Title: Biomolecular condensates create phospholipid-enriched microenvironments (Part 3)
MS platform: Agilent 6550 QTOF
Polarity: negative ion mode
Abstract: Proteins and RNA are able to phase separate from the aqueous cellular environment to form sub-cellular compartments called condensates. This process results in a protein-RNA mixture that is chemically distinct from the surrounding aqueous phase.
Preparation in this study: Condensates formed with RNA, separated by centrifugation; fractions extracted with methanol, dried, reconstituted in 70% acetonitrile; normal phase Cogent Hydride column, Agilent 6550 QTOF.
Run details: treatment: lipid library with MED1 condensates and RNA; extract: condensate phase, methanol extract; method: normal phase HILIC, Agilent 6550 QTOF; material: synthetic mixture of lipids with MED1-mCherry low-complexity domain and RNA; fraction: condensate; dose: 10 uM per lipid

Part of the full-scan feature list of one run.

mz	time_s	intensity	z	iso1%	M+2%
113.989	511	6.8e3	-	-	-
495.019	511	6.8e3	-	-	-
852.503	512	1.9e4	1	46	-
265.146	512	1.7e4	-	-	-
304.026	512	1.3e4	-	-	-
928.488	512	1.1e4	-	-	-
377.002	512	1.1e4	-	-	-
469.020	512	9.9e3	-	-	-
505.013	512	8.7e3	-	-	-
407.142	512	8.2e3	-	-	-
457.017	512	8.2e3	-	-	-
425.017	512	8.0e3	-	-	-
481.018	512	7.4e3	-	-	-
483.019	512	7.3e3	-	-	-
346.018	512	7.3e3	-	-	-
101.003	512	6.5e3	-	-	-
242.988	513	2.2e4	-	-	-
218.945	513	1.2e4	-	-	-
284.941	513	1.2e4	-	-	-
142.996	513	1.2e4	-	-	-
238.983	513	1.2e4	-	-	-
121.030	513	1.2e4	-	-	-
274.896	513	1.1e4	-	-	-
296.923	513	1.1e4	-	-	-
193.036	513	1.1e4	-	-	-
334.863	513	9.8e3	-	-	-
455.010	513	8.8e3	-	-	-
170.011	513	8.3e3	-	-	-
376.024	513	8.2e3	-	-	-
272.923	513	7.3e3	-	-	-
244.083	513	7.3e3	-	-	-
140.000	513	7.0e3	-	-	-
403.156	513	6.9e3	-	-	-
270.926	514	4.2e4	-	-	-
266.931	514	2.2e4	-	-	-
215.014	514	2.1e4	-	-	-
197.020	514	1.5e4	-	-	-
247.940	514	1.5e4	-	-	-
210.991	514	1.4e4	-	-	-
156.928	514	1.2e4	-	-	-
